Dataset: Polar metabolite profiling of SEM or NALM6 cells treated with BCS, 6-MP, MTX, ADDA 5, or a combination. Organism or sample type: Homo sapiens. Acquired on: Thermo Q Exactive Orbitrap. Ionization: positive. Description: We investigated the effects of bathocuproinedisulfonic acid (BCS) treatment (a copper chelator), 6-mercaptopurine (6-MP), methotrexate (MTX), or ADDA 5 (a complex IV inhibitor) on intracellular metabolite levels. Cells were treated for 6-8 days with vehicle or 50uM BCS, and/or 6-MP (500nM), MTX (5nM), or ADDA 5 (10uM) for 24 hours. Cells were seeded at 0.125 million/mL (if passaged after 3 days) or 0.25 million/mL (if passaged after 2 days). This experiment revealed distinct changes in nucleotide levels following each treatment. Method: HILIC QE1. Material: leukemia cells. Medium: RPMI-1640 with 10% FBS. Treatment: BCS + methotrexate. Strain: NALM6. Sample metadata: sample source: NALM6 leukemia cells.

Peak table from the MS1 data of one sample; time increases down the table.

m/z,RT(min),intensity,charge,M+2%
311.087,3.19,2.3e5,-,-
303.071,3.19,2.0e5,-,-
187.071,3.19,1.8e5,-,-
334.113,3.19,1.6e5,-,-
431.092,3.19,1.6e5,-,-
138.078,3.19,1.5e5,-,-
211.088,3.21,6.6e5,-,-
185.103,3.21,6.3e5,-,-
193.077,3.21,5.5e5,-,-
228.086,3.21,1.7e5,-,-
136.021,3.24,1.7e5,-,-
119.060,3.27,3.8e5,-,-
242.113,3.27,2.2e5,-,-
191.100,3.27,2.0e5,-,-
842.950,3.27,1.7e5,-,-
169.085,3.27,1.6e5,-,-
124.039,3.27,1.6e5,-,-
176.091,3.27,1.6e5,-,-
201.087,3.29,7.3e5,-,-
154.073,3.29,4.0e5,-,-
200.102,3.29,3.7e5,-,-
229.118,3.29,2.9e5,-,-
211.053,3.29,2.6e5,-,-
181.060,3.29,2.1e5,-,-
140.070,3.32,7.4e5,-,-
329.097,3.32,5.6e5,-,-
215.066,3.32,5.5e5,-,-
215.139,3.32,2.1e5,-,-
162.102,3.32,2.0e5,-,-
158.081,3.32,1.9e5,-,-
108.044,3.32,1.6e5,-,-
199.144,3.32,1.0e5,-,-
126.055,3.35,7.2e5,-,-
144.065,3.35,6.9e5,-,-
841.948,3.35,4.3e5,-,-
115.039,3.35,3.7e5,-,-
202.108,3.35,3.0e5,-,-
381.171,3.35,2.3e5,-,-
257.094,3.35,2.2e5,-,-
179.063,3.35,1.9e5,-,-
434.100,3.35,1.9e5,-,-
257.187,3.35,1.5e5,-,-
316.102,3.35,1.3e5,-,-
750.543,3.35,1.1e5,-,-
341.097,3.37,8.8e5,1,-
136.087,3.37,7.1e5,-,-
179.081,3.37,4.9e5,-,-
290.086,3.37,4.2e5,-,-
266.065,3.37,3.7e5,-,-
152.034,3.37,3.1e5,-,-
357.092,3.37,2.8e5,-,-
167.094,3.37,2.7e5,-,-
128.070,3.37,2.6e5,-,-
367.059,3.37,2.6e5,-,-
337.048,3.37,2.3e5,-,-
594.041,3.37,2.2e5,-,-
446.003,3.37,1.9e5,-,-
134.060,3.37,1.7e5,-,-
221.055,3.37,1.4e5,-,-
354.119,3.37,1.3e5,-,-
282.132,3.37,1.3e5,-,-
122.060,3.37,1.2e5,-,-
184.060,3.40,8.5e5,-,-
152.070,3.40,6.7e5,-,-
156.076,3.40,5.7e5,-,-
299.123,3.40,2.8e5,-,-
226.118,3.40,2.2e5,-,-
178.049,3.40,1.7e5,-,-
114.068,3.40,1.6e5,-,-
185.056,3.40,1.5e5,-,-
256.967,3.40,1.3e5,-,-
152.016,3.43,1.9e5,-,-
113.066,3.43,1.8e5,-,-
228.232,3.43,1.1e5,-,-
72.068,3.45,6.7e5,-,-
124.051,3.45,4.5e5,-,-
155.092,3.45,4.0e5,-,-
149.082,3.45,3.9e5,-,-
126.066,3.45,3.5e5,-,-
181.990,3.45,1.8e5,-,-
396.961,3.45,1.2e5,-,-
121.063,3.45,1.2e5,-,-
139.074,3.48,8.8e5,-,-
163.097,3.48,8.5e5,-,-
112.050,3.48,7.7e5,-,-
138.066,3.48,7.1e5,-,-
227.048,3.48,4.6e5,-,-
76.039,3.48,2.9e5,-,-
122.071,3.48,2.5e5,-,-
98.047,3.48,2.1e5,-,-
99.068,3.48,2.0e5,-,-
170.092,3.48,2.0e5,-,-
117.102,3.48,1.9e5,-,-
161.082,3.48,1.8e5,-,-
152.081,3.48,1.7e5,-,-
97.076,3.48,1.7e5,-,-
100.039,3.48,1.5e5,-,-
237.163,3.48,1.3e5,-,-
124.123,3.50,6.5e5,-,-
131.085,3.50,1.7e5,-,-
212.037,3.50,1.3e5,-,-
87.055,3.50,1.0e5,-,-
252.107,3.53,2.0e5,-,-
165.113,3.53,1.1e5,-,-
332.330,3.56,7.2e5,-,-
271.092,3.56,6.9e5,-,-
285.053,3.56,5.2e5,-,-
109.076,3.56,4.4e5,-,-
842.950,3.56,1.6e5,-,-
153.065,3.58,7.8e5,-,-
131.034,3.58,5.8e5,-,-
243.061,3.58,5.2e5,-,-
209.055,3.58,2.4e5,-,-
445.945,3.58,2.3e5,-,-
181.090,3.58,2.1e5,-,-
420.956,3.58,2.1e5,-,-
270.096,3.58,2.1e5,-,-
200.001,3.58,1.8e5,-,-
181.108,3.58,1.7e5,-,-
233.113,3.58,1.4e5,-,-
117.066,3.61,9.1e4,-,-
301.102,3.64,5.8e5,-,-
188.091,3.64,2.4e5,-,-
229.154,3.64,2.3e5,-,-
356.108,3.64,1.4e5,-,-
103.086,3.64,1.4e5,-,-
167.154,3.64,1.3e5,-,-
283.092,3.64,1.0e5,-,-
815.935,3.66,8.4e5,1,20
114.055,3.66,6.7e5,-,-
241.154,3.66,5.6e5,-,-
315.118,3.66,5.6e5,-,-
434.935,3.66,4.9e5,-,-
237.086,3.66,4.9e5,-,-
86.060,3.66,3.4e5,-,-
324.017,3.66,3.1e5,-,-
342.027,3.66,3.0e5,-,-
238.089,3.66,2.0e5,-,-
359.054,3.66,1.7e5,-,-
309.126,3.66,1.3e5,-,-
184.108,3.66,1.2e5,-,-
747.571,3.66,1.2e5,-,-
239.148,3.66,1.1e5,-,-
274.092,3.66,1.1e5,-,-
242.113,3.66,9.4e4,-,-
314.341,3.66,8.7e4,-,-
140.034,3.69,6.8e5,-,-
154.050,3.69,4.8e5,-,-
407.000,3.69,1.1e5,-,-
230.065,3.72,2.8e5,-,-
333.334,3.72,1.9e5,-,-
334.113,3.72,1.6e5,-,-
287.123,3.74,6.5e5,-,-
139.050,3.74,4.9e5,-,-
270.102,3.74,4.7e5,-,-
419.964,3.74,3.8e5,-,-
184.071,3.74,3.7e5,-,-
281.099,3.74,2.5e5,-,-
303.070,3.74,2.4e5,-,-
259.128,3.74,1.8e5,-,-
785.586,3.74,1.7e5,-,-
290.123,3.74,1.7e5,-,-
275.087,3.74,1.6e5,-,-
790.621,3.74,1.5e5,-,-
371.108,3.74,1.5e5,-,-
233.078,3.74,1.2e5,-,-
243.043,3.74,1.2e5,-,-
140.082,3.77,7.1e5,-,-
155.045,3.77,4.7e5,-,-
217.081,3.77,4.2e5,-,-
377.984,3.77,3.3e5,-,-
149.059,3.77,1.6e5,-,-
180.076,3.77,1.6e5,-,-
161.082,3.77,1.5e5,-,-
150.127,3.77,1.5e5,-,-
173.055,3.77,1.5e5,-,-
131.085,3.77,1.4e5,-,-
167.045,3.77,1.3e5,-,-
561.073,3.77,1.2e5,-,-
140.016,3.77,1.1e5,-,-
282.054,3.77,1.1e5,-,-
284.124,3.77,9.8e4,-,-
199.116,3.80,1.1e5,-,-
288.090,3.80,9.8e4,-,-
221.092,3.85,1.2e5,-,-
415.172,3.85,9.7e4,-,-
144.085,3.87,7.1e5,-,-
199.071,3.87,3.0e5,-,-
144.081,3.87,1.0e5,-,-
245.113,3.90,7.0e5,1,-
128.101,3.90,5.5e5,-,-
111.081,3.90,4.5e5,-,-
137.059,3.90,3.7e5,-,-
146.081,3.90,3.5e5,-,-
286.091,3.90,2.9e5,-,-
118.065,3.90,2.8e5,-,-
187.071,3.90,2.7e5,-,-
103.054,3.90,2.6e5,-,-
491.983,3.90,2.3e5,-,-
259.092,3.90,1.8e5,-,-
